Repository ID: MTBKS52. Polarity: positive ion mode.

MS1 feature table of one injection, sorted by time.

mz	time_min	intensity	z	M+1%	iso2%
113.967	14.86	2.6e1	-	-	-
467.261	14.86	2.3e1	-	-	-
537.191	14.86	2.2e1	3	64	-
578.189	14.86	2.0e1	-	-	-
641.113	14.86	1.9e1	-	-	-
568.582	14.86	1.7e1	-	-	-
662.639	14.86	1.4e1	-	-	-
678.668	14.86	1.1e1	-	-	-
186.981	14.87	5.1e1	-	-	-
508.488	14.87	2.8e1	-	-	-
522.495	14.87	2.8e1	-	-	-
282.910	14.87	1.1e1	-	-	-
456.461	14.87	1.0e1	-	-	-
541.192	14.87	5.9e1	-	-	-
567.555	14.87	1.5e1	-	-	-
145.957	14.88	3.6e1	-	-	-
543.191	14.88	1.9e1	-	-	-
495.477	14.88	1.5e1	-	-	-
505.259	14.89	5.9e1	-	-	-
101.011	14.89	2.1e1	-	-	-
506.255	14.89	1.8e1	-	-	-
546.498	14.89	1.7e1	-	-	-
540.201	14.89	1.7e1	-	-	-
144.983	14.90	2.8e1	-	-	-
558.496	14.90	2.0e1	-	-	-
518.472	14.90	1.6e1	-	-	-
269.103	14.90	1.4e1	-	-	-
635.619	14.90	1.4e1	-	-	-
520.482	14.91	3.0e1	-	-	-
142.987	14.91	2.9e1	-	-	-
576.549	14.91	2.5e1	-	-	-
566.561	14.91	2.3e1	-	-	-
624.642	14.91	1.7e1	-	-	-
480.452	14.92	2.3e1	-	-	-
554.559	14.92	2.0e1	-	-	-
590.548	14.92	2.0e1	-	-	-
687.131	14.92	2.0e1	-	-	-
112.969	14.92	1.0e1	-	-	-
507.271	14.93	3.7e1	-	-	-
622.621	14.93	2.1e1	1	52	-
492.454	14.93	2.3e1	-	-	-
632.613	14.93	2.2e1	-	-	-
182.191	14.93	1.4e1	-	-	-
505.454	14.93	1.1e1	-	-	-
512.509	14.94	1.6e1	-	-	-
138.975	14.95	2.4e1	-	-	-
117.959	14.95	2.1e1	-	-	-
494.811	14.95	2.0e1	-	-	-
313.913	14.95	1.7e1	-	-	-
109.519	14.95	1.1e1	-	-	-
592.587	14.96	2.9e1	-	-	-
224.988	14.96	1.7e1	-	-	-
577.541	14.96	1.1e1	-	-	-
541.202	14.97	5.1e1	-	-	-
532.494	14.97	2.1e1	-	-	-
480.445	14.98	2.2e1	-	-	-
618.600	14.98	2.2e1	-	-	-
526.524	14.98	2.0e1	-	-	-
506.253	14.98	1.5e1	-	-	-
186.979	14.98	6.0e1	-	-	-
560.510	14.98	2.2e1	-	-	-
634.624	14.98	2.2e1	-	-	-
551.530	14.98	1.6e1	-	-	-
482.469	14.99	3.1e1	-	-	-
146.980	14.99	2.3e1	-	-	-
518.467	14.99	2.0e1	-	-	-
511.503	14.99	2.0e1	-	-	-
285.912	14.99	1.2e1	-	-	-
449.274	15.00	2.5e1	-	-	-
505.251	15.01	3.7e1	-	-	-
622.630	15.01	2.0e1	-	-	-
484.480	15.01	1.6e1	-	-	-
102.128	15.01	1.3e1	-	-	-
582.208	15.01	1.1e1	-	-	-
470.467	15.01	1.1e1	-	-	-
142.991	15.02	4.0e1	-	-	-
552.543	15.02	3.2e1	-	-	-
534.500	15.02	3.1e1	-	-	-
494.473	15.02	2.5e1	3	94	-
616.577	15.02	2.3e1	-	-	-
125.976	15.02	1.6e1	-	-	-
575.525	15.02	1.1e1	-	-	-
564.545	15.03	3.4e1	-	-	-
510.497	15.03	3.3e1	-	-	-
622.618	15.03	2.9e1	-	-	-
101.008	15.03	2.4e1	-	-	-
620.593	15.03	2.2e1	-	-	-
506.465	15.03	2.2e1	-	-	-
167.984	15.03	2.0e1	-	-	-
156.994	15.03	2.0e1	-	-	-
182.191	15.03	1.4e1	-	-	-
478.439	15.03	1.4e1	-	-	-
302.902	15.03	1.3e1	-	-	-
314.277	15.04	2.3e1	-	-	-
154.966	15.04	2.0e1	-	-	-
163.996	15.04	1.0e1	-	-	-
536.516	15.04	3.7e1	-	-	-
512.516	15.04	3.1e1	-	-	-
114.016	15.04	3.0e1	-	-	-
103.955	15.04	2.0e1	-	-	-
511.497	15.04	1.9e1	-	-	-
630.610	15.04	1.5e1	-	-	-
286.907	15.05	3.6e1	-	-	-
113.962	15.05	3.0e1	-	-	-
614.552	15.05	2.0e1	-	-	-
621.607	15.05	1.6e1	-	-	-
528.544	15.05	1.0e1	-	-	-
520.491	15.06	2.7e1	-	-	-
609.611	15.06	2.4e1	-	-	-
547.498	15.06	1.5e1	-	-	-
154.989	15.06	1.1e1	-	-	-
146.979	15.07	2.2e1	-	-	-
610.623	15.07	2.1e1	-	-	-
602.573	15.07	1.8e1	-	-	-
563.541	15.07	1.8e1	-	-	-
658.635	15.07	1.2e1	-	-	-
550.530	15.08	4.1e1	-	-	-
560.511	15.08	2.9e1	-	-	-
544.487	15.08	2.3e1	-	-	-
535.491	15.08	1.7e1	-	-	-
503.434	15.08	1.1e1	-	-	-
620.605	15.09	3.5e1	-	-	-
553.544	15.09	2.2e1	-	-	-
302.983	15.09	2.0e1	-	-	-
485.278	15.09	1.7e1	-	-	-
113.514	15.09	1.4e1	-	-	-
183.963	15.09	3.1e1	-	-	-
314.285	15.09	2.4e1	-	-	-
582.593	15.09	1.9e1	-	-	-
224.994	15.09	1.8e1	-	-	-
102.129	15.09	1.2e1	-	-	-
288.900	15.09	1.2e1	-	-	-
145.958	15.10	5.5e1	-	-	-
634.632	15.10	3.1e1	-	-	-
505.262	15.10	2.1e1	-	-	-
604.591	15.10	2.0e1	-	-	-
140.959	15.11	3.3e1	-	-	-
467.272	15.11	2.9e1	-	-	-
103.958	15.11	1.7e1	-	-	-
456.450	15.11	1.2e1	-	-	-
440.409	15.11	1.2e1	-	-	-
519.472	15.11	1.1e1	-	-	-
170.095	15.11	1.0e1	-	-	-
117.963	15.12	3.1e1	-	-	-
574.539	15.12	2.7e1	-	-	-
586.544	15.12	1.8e1	-	-	-
528.431	15.12	1.5e1	-	-	-
542.209	15.12	1.5e1	-	-	-
207.020	15.12	1.4e1	-	-	-
492.454	15.13	2.1e1	-	-	-
661.624	15.13	1.7e1	-	-	-
109.519	15.13	1.6e1	-	-	-
481.444	15.13	1.6e1	-	-	-
595.604	15.13	1.5e1	-	-	-
101.966	15.13	1.4e1	-	-	-
102.127	15.13	1.3e1	-	-	-
195.992	15.13	1.2e1	-	-	-
548.513	15.14	3.4e1	-	-	-
610.630	15.14	2.8e1	-	-	-
137.968	15.14	2.4e1	-	-	-
543.206	15.14	2.2e1	-	-	-
167.983	15.14	1.8e1	-	-	-
575.535	15.14	1.5e1	-	-	-
101.072	15.14	5.5e1	-	-	-
552.549	15.14	4.5e1	-	-	-
156.993	15.14	2.9e1	-	-	-
480.451	15.14	2.7e1	-	-	-
178.991	15.14	1.6e1	-	-	-
445.307	15.14	1.4e1	-	-	-
207.014	15.14	1.1e1	-	-	-
282.272	15.14	1.0e1	-	-	-
101.507	15.15	5.5e1	-	-	-
506.473	15.15	2.9e1	-	-	-
580.582	15.15	2.8e1	-	-	-
565.540	15.15	2.3e1	-	-	-
493.443	15.15	1.1e1	-	-	-
632.613	15.16	2.2e1	-	-	-
537.525	15.16	2.1e1	-	-	-
165.991	15.17	6.2e1	-	-	-
113.966	15.17	4.5e1	-	-	-
256.908	15.17	3.0e1	-	-	-
494.814	15.17	2.8e1	-	-	-
504.459	15.17	2.0e1	-	-	-
185.982	15.17	1.5e1	-	-	-
215.881	15.17	1.5e1	-	-	-
456.456	15.17	1.1e1	-	-	-
496.483	15.18	4.5e1	-	-	-
526.526	15.18	3.5e1	-	-	-
581.584	15.18	2.1e1	-	-	-
124.965	15.18	1.3e1	-	-	-
541.207	15.19	5.1e1	-	-	-
453.777	15.19	4.2e1	-	-	-
494.460	15.19	3.5e1	-	-	-
624.634	15.19	2.4e1	-	-	-
542.201	15.19	2.1e1	-	-	-
630.592	15.19	2.1e1	-	-	-
182.188	15.19	1.5e1	-	-	-
715.194	15.19	1.4e1	-	-	-
650.672	15.19	1.4e1	-	-	-
383.199	15.19	1.0e1	-	-	-
146.981	15.20	3.2e1	-	-	-
163.990	15.20	1.6e1	-	-	-
632.598	15.20	3.2e1	-	-	-
539.196	15.20	2.8e1	-	-	-
590.559	15.20	2.5e1	-	-	-
600.554	15.20	2.2e1	-	-	-
518.478	15.20	2.1e1	-	-	-
140.955	15.20	2.0e1	-	-	-
246.885	15.20	1.8e1	-	-	-
487.355	15.20	1.8e1	-	-	-
284.909	15.21	5.4e1	-	-	-
145.955	15.21	5.2e1	-	-	-
138.980	15.21	5.0e1	-	-	-
548.519	15.21	3.7e1	-	-	-
608.599	15.21	3.1e1	-	-	-
521.490	15.21	2.2e1	-	-	-
660.628	15.21	2.0e1	-	-	-
533.480	15.21	1.7e1	-	-	-
302.989	15.21	1.6e1	-	-	-
589.547	15.21	1.4e1	-	-	-
651.641	15.21	1.3e1	-	-	-
245.877	15.22	5.5e1	-	-	-
142.991	15.22	5.2e1	-	-	-
101.011	15.22	4.5e1	-	-	-
604.563	15.22	2.9e1	-	-	-
167.989	15.22	2.3e1	-	-	-
485.280	15.22	2.1e1	-	-	-
597.608	15.22	1.9e1	-	-	-
246.875	15.22	1.6e1	-	-	-
492.459	15.22	1.5e1	-	-	-
467.273	15.23	2.1e1	-	-	-
111.275	15.23	1.6e1	-	-	-
635.633	15.23	1.4e1	-	-	-
538.537	15.24	4.4e1	-	-	-
568.577	15.24	2.8e1	-	-	-
154.967	15.24	2.2e1	-	-	-
178.994	15.24	1.8e1	-	-	-
112.969	15.24	1.7e1	-	-	-
445.318	15.24	1.1e1	-	-	-
588.547	15.25	2.6e1	-	-	-
468.456	15.25	2.4e1	-	-	-
482.473	15.25	2.3e1	-	-	-
621.623	15.25	1.7e1	-	-	-
663.662	15.25	1.4e1	-	-	-
145.959	15.25	5.0e1	-	-	-
534.501	15.25	4.4e1	-	-	-
286.910	15.25	3.1e1	-	-	-
498.499	15.25	2.8e1	-	-	-
565.561	15.25	2.2e1	-	-	-
103.960	15.25	1.8e1	-	-	-
567.568	15.25	1.7e1	-	-	-
274.892	15.25	1.4e1	-	-	-
185.980	15.25	1.2e1	-	-	-
555.565	15.25	1.1e1	-	-	-
622.617	15.26	3.0e1	-	-	-
244.880	15.26	1.7e1	-	-	-
207.018	15.26	1.3e1	-	-	-
554.445	15.26	1.1e1	-	-	-
578.562	15.27	4.6e1	-	-	-
560.523	15.27	3.0e1	-	-	-
530.466	15.27	2.0e1	-	-	-
593.577	15.27	1.8e1	-	-	-
110.969	15.27	1.2e1	-	-	-
500.509	15.27	1.0e1	-	-	-
751.509	15.27	1.0e1	-	-	-
313.906	15.28	3.3e1	-	-	-
660.644	15.28	2.2e1	-	-	-
715.199	15.28	2.0e1	-	-	-
607.602	15.28	1.7e1	-	-	-
101.068	15.29	5.1e1	-	-	-
522.494	15.29	4.7e1	-	-	-
256.915	15.29	3.1e1	-	-	-
634.618	15.29	2.8e1	-	-	-
245.881	15.30	5.8e1	-	-	-
165.991	15.30	5.8e1	-	-	-
548.511	15.30	4.3e1	-	-	-
582.585	15.30	3.3e1	-	-	-
137.966	15.30	2.7e1	-	-	-
178.988	15.30	2.1e1	-	-	-
609.598	15.30	2.0e1	-	-	-
551.532	15.30	1.9e1	-	-	-
637.619	15.30	1.6e1	-	-	-
163.993	15.30	1.5e1	-	-	-
147.948	15.30	1.5e1	-	-	-
580.576	15.31	3.7e1	1	54	-
590.566	15.31	3.5e1	-	-	-
662.667	15.31	2.4e1	-	-	-
535.503	15.31	2.2e1	-	-	-
470.472	15.31	1.2e1	-	-	-
566.555	15.31	3.9e1	-	-	-
604.584	15.31	3.9e1	-	-	-
114.018	15.31	3.2e1	-	-	-
100.959	15.31	2.9e1	-	-	-
561.513	15.31	2.6e1	-	-	-
563.541	15.31	2.5e1	-	-	-
156.992	15.31	2.5e1	-	-	-
605.578	15.31	1.7e1	-	-	-
247.879	15.31	1.1e1	-	-	-
424.351	15.31	1.1e1	-	-	-
520.488	15.32	3.5e1	-	-	-
145.956	15.33	5.5e1	-	-	-
526.532	15.33	4.3e1	-	-	-
546.492	15.33	3.6e1	-	-	-
494.809	15.33	3.4e1	-	-	-
593.278	15.33	3.2e1	-	-	-
140.959	15.33	2.6e1	-	-	-
648.640	15.33	2.1e1	-	-	-
105.956	15.33	1.2e1	-	-	-
524.513	15.34	4.6e1	-	-	-
620.609	15.34	4.5e1	-	-	-
496.479	15.34	4.0e1	-	-	-
616.576	15.34	2.6e1	-	-	-
509.491	15.34	2.2e1	-	-	-
111.277	15.34	1.4e1	-	-	-
483.469	15.34	1.4e1	-	-	-
454.438	15.34	1.3e1	-	-	-
453.782	15.35	5.4e1	-	-	-
284.914	15.35	5.4e1	-	-	-
520.479	15.35	4.2e1	-	-	-
636.638	15.35	3.5e1	-	-	-
480.450	15.35	2.8e1	-	-	-
549.516	15.35	2.1e1	-	-	-
183.959	15.35	1.9e1	-	-	-
102.508	15.35	1.6e1	-	-	-
124.969	15.35	1.2e1	-	-	-
102.131	15.35	1.0e1	-	-	-
101.009	15.36	4.6e1	-	-	-
646.621	15.36	3.0e1	-	-	-
100.962	15.36	3.0e1	-	-	-
570.468	15.36	1.8e1	-	-	-
186.979	15.36	5.9e1	-	-	-
146.980	15.36	3.4e1	-	-	-
568.573	15.36	2.7e1	-	-	-
185.985	15.36	2.1e1	-	-	-
547.504	15.36	1.7e1	-	-	-
522.502	15.37	4.1e1	-	-	-
579.573	15.37	2.9e1	-	-	-
678.666	15.37	1.6e1	-	-	-
580.572	15.38	4.7e1	-	-	-
560.521	15.38	3.4e1	-	-	-
586.517	15.38	2.3e1	-	-	-
596.604	15.38	2.2e1	-	-	-
591.569	15.38	2.1e1	-	-	-
661.650	15.38	1.9e1	-	-	-
513.516	15.38	1.7e1	-	-	-
109.518	15.38	1.5e1	-	-	-
540.546	15.39	4.3e1	1	54	-
256.906	15.39	3.4e1	-	-	-
510.490	15.40	4.8e1	-	-	-
644.609	15.40	2.8e1	-	-	-
113.516	15.40	1.8e1	-	-	-
514.531	15.40	1.8e1	-	-	-
649.654	15.40	1.4e1	-	-	-
587.529	15.40	1.3e1	-	-	-
548.510	15.41	5.0e1	-	-	-
608.604	15.41	4.3e1	-	-	-
146.983	15.41	3.4e1	-	-	-
114.015	15.41	2.5e1	-	-	-
508.275	15.41	2.2e1	-	-	-
649.632	15.41	1.9e1	-	-	-
186.982	15.42	5.5e1	-	-	-
554.564	15.42	3.9e1	-	-	-
512.509	15.42	3.0e1	-	-	-
567.571	15.42	2.2e1	-	-	-
619.593	15.42	2.1e1	-	-	-
154.967	15.42	1.5e1	-	-	-
124.963	15.42	1.4e1	-	-	-
494.468	15.42	3.5e1	-	-	-
630.584	15.42	2.5e1	-	-	-
478.436	15.42	1.7e1	-	-	-
582.594	15.43	3.9e1	-	-	-
551.542	15.43	2.3e1	-	-	-
689.680	15.43	1.3e1	-	-	-
507.268	15.44	5.0e1	-	-	-
524.511	15.44	4.7e1	-	-	-
574.539	15.44	3.6e1	-	-	-
537.523	15.44	2.9e1	-	-	-
498.500	15.44	2.7e1	-	-	-
302.901	15.44	2.5e1	-	-	-
629.568	15.44	1.8e1	-	-	-
481.457	15.44	1.2e1	-	-	-
594.596	15.45	4.5e1	-	-	-
506.463	15.45	3.3e1	-	-	-
117.959	15.45	2.8e1	-	-	-
607.607	15.45	2.4e1	-	-	-
647.645	15.45	1.4e1	-	-	-
552.548	15.46	5.5e1	-	-	-
165.989	15.46	5.4e1	-	-	-
496.486	15.46	3.5e1	-	-	-
664.668	15.46	2.3e1	-	-	-
286.908	15.46	2.3e1	-	-	-
114.018	15.46	2.3e1	-	-	-
549.506	15.46	2.3e1	-	-	-
158.972	15.46	1.7e1	-	-	-
453.783	15.47	4.4e1	-	-	-
604.567	15.47	4.3e1	-	-	-
593.584	15.47	3.1e1	-	-	-
563.541	15.47	2.6e1	-	-	-
244.885	15.47	2.1e1	-	-	-
105.958	15.47	1.1e1	-	-	-
